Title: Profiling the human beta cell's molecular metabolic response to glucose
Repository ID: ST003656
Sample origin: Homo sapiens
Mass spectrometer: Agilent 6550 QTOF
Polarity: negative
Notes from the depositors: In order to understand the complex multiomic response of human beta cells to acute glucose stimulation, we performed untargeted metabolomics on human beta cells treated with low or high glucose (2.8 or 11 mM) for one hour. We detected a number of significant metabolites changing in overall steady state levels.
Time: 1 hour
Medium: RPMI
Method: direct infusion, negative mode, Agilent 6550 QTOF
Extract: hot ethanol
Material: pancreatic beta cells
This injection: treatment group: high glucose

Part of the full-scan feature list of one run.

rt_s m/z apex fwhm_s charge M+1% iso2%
36 328.756 8.1e4 5 - - -
36 396.762 8.0e4 6 - - -
36 712.573 7.8e4 5 - - -
36 272.795 7.5e4 5 - - -
36 412.733 7.5e4 5 - - -
36 502.632 7.5e4 5 - - -
36 682.628 7.5e4 6 - - -
36 698.599 7.5e4 5 - - -
36 354.774 7.4e4 5 - - -
36 208.845 7.0e4 5 - - -
36 676.638 6.8e4 6 - - -
36 562.587 6.7e4 4 - - -
36 134.916 6.6e4 8 - - -
36 518.732 6.6e4 6 - - -
36 710.576 6.2e4 5 - - -
36 536.700 6.2e4 6 - - -
36 444.673 6.0e4 5 - - -
36 522.727 6.0e4 6 - - -
36 436.753 5.9e4 6 - - -
36 714.570 5.8e4 5 - - -
36 728.544 5.7e4 5 - - -
36 504.629 5.7e4 4 - - -
36 432.203 5.7e4 7 1 26 33
36 294.818 5.6e4 6 - - -
36 372.741 5.5e4 5 - - -
36 238.857 5.3e4 6 - - -
36 538.697 5.2e4 6 - - -
36 666.658 5.0e4 6 - - -
36 338.804 4.9e4 6 - - -
36 310.789 4.7e4 5 - - -
36 730.541 4.7e4 5 - - -
36 428.703 4.7e4 5 - - -
36 746.511 4.2e4 6 - - -
36 794.422 4.1e4 4 - - -
36 386.715 4.1e4 4 - - -
36 454.721 4.1e4 5 - - -
36 478.741 4.1e4 6 - - -
36 494.712 4.1e4 6 - - -
36 256.824 4.0e4 6 - - -
36 438.750 3.9e4 6 - - -
36 446.670 3.8e4 4 - - -
36 796.419 3.8e4 4 - - -
36 534.703 3.5e4 6 - - -
36 792.425 3.5e4 4 - - -
36 468.694 3.4e4 5 - - -
36 470.691 3.4e4 4 - - -
36 618.549 3.3e4 4 - - -
36 496.708 3.2e4 5 - - -
36 462.771 3.2e4 7 - - -
36 700.596 3.2e4 5 - - -
36 276.851 3.2e4 6 - - -
36 650.687 3.2e4 6 - - -
36 562.717 3.1e4 6 - - -
36 308.792 3.0e4 5 - - -
36 486.661 2.9e4 4 - - -
36 414.729 2.9e4 5 - - -
36 594.658 2.9e4 6 1 53 105
36 716.567 2.9e4 4 - - -
36 570.638 2.8e4 4 - - -
36 620.546 2.8e4 4 - - -
36 762.484 2.7e4 4 - - -
36 798.416 2.7e4 3 - - -
36 296.815 2.6e4 6 - - -
36 450.727 2.6e4 4 - - -
36 398.759 2.6e4 5 - - -
36 476.744 2.6e4 6 - - -
36 480.738 2.6e4 6 - - -
36 484.664 2.6e4 4 - - -
36 612.626 2.6e4 4 - - -
36 770.538 2.5e4 4 - - -
36 684.619 2.5e4 6 - - -
36 430.700 2.5e4 4 - - -
36 492.714 2.4e4 4 - - -
36 341.222 2.2e4 6 - - -
36 568.641 2.2e4 4 - - -
36 708.578 2.2e4 4 - - -
36 678.505 2.2e4 3 - - -
36 356.771 2.2e4 4 - - -
36 654.614 2.2e4 4 - - -
36 670.584 2.1e4 4 - - -
36 540.694 2.1e4 4 - - -
36 878.522 2.0e4 9 - - -
36 544.750 2.0e4 7 - - -
36 410.967 2.0e4 6 - - -
36 470.922 2.0e4 4 - - -
36 146.983 2.0e4 5 - - -
36 524.723 2.0e4 6 - - -
36 628.596 2.0e4 3 - - -
36 638.644 2.0e4 4 - - -
36 764.506 1.9e4 3 - - -
36 556.664 1.9e4 3 - - -
36 788.513 1.8e4 3 - - -
36 472.688 1.7e4 3 - - -
36 466.697 1.7e4 3 - - -
36 852.505 1.6e4 7 - - -
36 456.718 1.6e4 4 - - -
36 736.528 1.6e4 5 - - -
36 558.692 1.5e4 4 - - -
36 468.925 1.5e4 4 - - -
36 688.551 1.5e4 6 - - -
